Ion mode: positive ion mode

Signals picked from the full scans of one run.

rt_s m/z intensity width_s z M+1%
4 182.964 1.2e1 6 - -
5 159.963 1.2e1 6 - -
5 118.946 8.1e0 3 - -
5 111.025 7.1e0 6 - -
6 169.987 3.0e0 3 - -
7 102.015 6.1e0 4 - -
7 115.965 6.1e0 7 - -
7 131.969 3.0e0 3 - -
8 258.885 2.0e1 2 - -
10 186.957 3.1e1 8 - -
10 145.930 2.3e1 8 - -
11 258.898 1.1e1 4 - -
11 111.967 5.1e0 5 - -
11 281.040 4.1e0 4 - -
12 158.003 1.1e1 4 - -
12 130.015 6.1e0 4 - -
12 141.003 4.7e0 5 - -
12 161.968 3.0e0 4 - -
12 236.951 7.4e0 4 - -
12 102.012 7.1e0 2 - -
13 246.869 3.0e0 3 - -
14 117.937 2.6e1 22 - -
14 146.938 7.1e0 7 - -
14 159.972 6.1e0 6 - -
15 112.956 9.1e0 7 - -
17 182.976 1.7e1 5 - -
17 241.881 1.2e1 3 - -
18 159.975 1.1e1 6 - -
18 118.945 9.1e0 4 - -
18 156.965 9.1e0 13 - -
18 128.029 4.1e0 5 - -
19 102.084 4.1e0 5 - -
19 186.953 3.9e1 6 - -
20 128.953 3.7e1 11 - -
20 115.964 9.1e0 7 - -
21 186.961 3.5e1 9 - -
21 145.927 2.0e1 5 - -
21 128.033 3.0e0 5 - -
22 236.947 6.1e0 4 - -
22 208.938 5.1e0 6 - -
23 391.277 5.1e0 3 - -
23 145.934 2.6e1 7 - -
23 158.003 1.0e1 6 - -
23 163.936 1.0e1 5 - -
23 130.002 7.1e0 4 - -
23 111.981 6.1e0 4 - -
24 149.034 6.1e0 3 - -
25 102.016 8.1e0 6 - -
25 102.095 3.0e0 4 - -
26 154.975 4.1e0 6 - -
27 135.947 1.2e1 6 - -
27 158.009 9.5e0 6 - -
28 153.950 5.1e0 6 - -
29 145.925 2.8e1 5 - -
29 145.931 2.5e1 6 - -
30 135.942 1.5e1 3 - -
30 112.961 1.2e1 5 - -
31 111.030 4.1e0 4 - -
32 130.968 4.2e1 11 - -
32 102.014 7.1e0 6 - -
33 117.934 1.8e1 2 - -
33 303.897 5.1e0 5 - -
34 140.997 5.1e0 6 - -
37 241.885 1.1e1 7 - -
37 118.940 1.0e1 3 - -
37 107.951 7.5e0 3 - -
37 140.967 4.1e0 6 - -
38 117.936 2.2e1 5 - -
38 149.957 9.3e0 2 - -
39 186.957 3.3e1 7 - -
39 159.967 1.1e1 4 - -
39 139.967 1.1e1 5 - -
40 179.076 3.3e0 3 - -
41 149.044 3.0e0 3 - -
42 133.000 3.0e1 4 - -
42 130.021 3.3e1 6 - -
42 116.987 1.9e1 3 - -
43 100.026 4.3e1 5 - -
43 442.880 4.1e1 2 - -
43 242.000 2.9e1 3 - -
43 203.970 2.6e1 3 - -
43 153.034 2.6e1 4 - -
43 712.785 1.9e1 3 - -
43 475.786 1.8e1 4 - -
43 301.898 3.6e1 4 - -
43 117.944 1.9e1 4 - -
43 233.924 1.7e1 2 - -
43 102.023 8.7e0 3 - -
44 152.037 2.7e1 4 - -
44 513.810 1.1e1 3 - -
47 1466.304 3.2e1 3 - -
50 312.824 4.2e1 3 - -
51 294.138 3.6e1 3 - -
52 252.976 2.2e1 3 - -
53 203.055 3.5e1 4 - -
53 202.950 1.5e1 4 - -
54 564.212 3.2e1 4 - -
54 517.015 3.1e1 4 - -
54 255.103 1.2e1 3 - -
56 708.207 3.8e1 4 - -
56 106.050 2.5e1 7 - -
56 115.039 3.3e1 2 - -
57 603.140 2.6e1 3 - -
57 136.063 4.2e1 3 - -
57 1569.465 3.3e1 3 - -
57 867.781 3.0e1 3 - -
57 942.282 2.2e1 2 - -
58 708.217 3.7e1 4 - -
58 462.193 3.6e1 5 - -
58 477.171 3.1e1 5 - -
58 696.719 2.9e1 5 - -
58 475.171 2.0e1 5 - -
58 414.049 3.3e1 4 - -
58 525.660 2.8e1 6 - -
59 414.041 3.6e1 7 - -
59 775.133 3.0e1 4 - -
59 531.061 3.2e1 5 - -
59 354.104 2.4e1 4 - -
59 493.999 2.0e1 3 - -
59 614.042 1.0e1 3 - -
60 777.123 3.4e1 4 - -
60 874.078 2.7e1 4 - -
60 1179.237 1.9e1 4 - -
60 843.120 1.4e1 4 - -
60 370.078 2.0e1 6 - -
61 839.124 3.1e1 3 - -
61 530.054 2.0e1 5 - -
61 559.092 9.3e0 5 - -
61 128.042 8.1e0 4 - -
61 123.057 1.1e1 2 - -
61 568.014 6.1e0 3 - -
62 843.150 1.3e1 4 - -
62 972.060 7.1e0 4 - -
63 185.008 1.9e1 3 - -
63 128.948 1.5e1 4 - -
63 219.032 8.2e0 3 - -
64 497.025 1.3e1 4 - -
65 247.046 2.8e1 8 - -
65 116.073 8.1e0 3 - -
65 356.156 6.1e0 4 - -
65 113.963 1.5e1 7 - -
66 334.972 1.4e1 5 - -
66 134.045 1.2e1 5 - -
66 101.022 7.1e0 13 - -
66 837.132 1.5e1 4 - -
67 490.167 1.6e1 4 - -
67 159.942 9.1e0 5 - -
67 114.965 7.1e0 5 - -
68 157.009 1.7e1 8 - -
68 603.082 7.1e0 5 - -
68 175.121 5.1e0 4 - -
69 325.046 3.1e1 4 - -
70 161.051 7.1e0 4 - -
71 148.060 3.2e1 11 - -
71 158.962 2.2e1 7 - -
71 145.962 9.8e0 6 - -
71 281.058 6.1e0 4 - -
71 130.088 4.1e0 4 - -
72 134.039 1.0e1 6 - -
73 322.081 1.4e1 7 - -
73 219.093 6.1e0 6 - -
73 514.118 2.0e1 4 - -
74 233.987 5.1e0 3 - -
74 396.041 3.0e1 5 - -
74 129.018 1.0e1 5 - -
74 163.065 6.1e0 3 - -
75 128.953 2.7e1 8 - -
75 130.966 1.9e1 6 - -
75 145.966 9.1e0 7 - -
76 158.964 3.9e1 5 - -
76 259.959 1.5e1 4 - -
76 145.928 1.4e1 4 - -
77 460.203 4.3e1 3 - -
77 115.035 1.4e1 8 - -
77 137.068 4.1e0 4 - -
78 128.956 2.3e1 15 - -
78 101.019 1.1e1 4 - -
78 350.070 2.9e1 3 - -
79 133.056 1.1e1 5 - -
79 402.010 9.1e0 3 - -
79 124.040 2.7e1 3 - -
79 143.030 1.3e1 4 - -
80 157.008 1.4e1 5 - -
80 147.078 1.2e1 3 - -
80 158.961 3.7e1 6 - -
80 143.963 1.8e1 6 - -
80 107.956 6.1e0 4 - -
81 572.043 3.0e0 4 - -
81 185.953 3.2e0 5 - -
82 130.048 2.6e1 5 - -
82 113.965 2.3e1 7 - -
82 228.048 8.1e0 5 - -
82 114.075 7.1e0 5 - -
82 348.949 5.1e0 6 - -
83 145.052 7.1e0 3 - -
83 285.958 1.7e1 5 - -
84 157.017 1.7e1 4 - -
84 396.035 1.7e1 4 - -
84 191.020 2.1e1 5 - -
85 104.054 3.0e1 5 - -
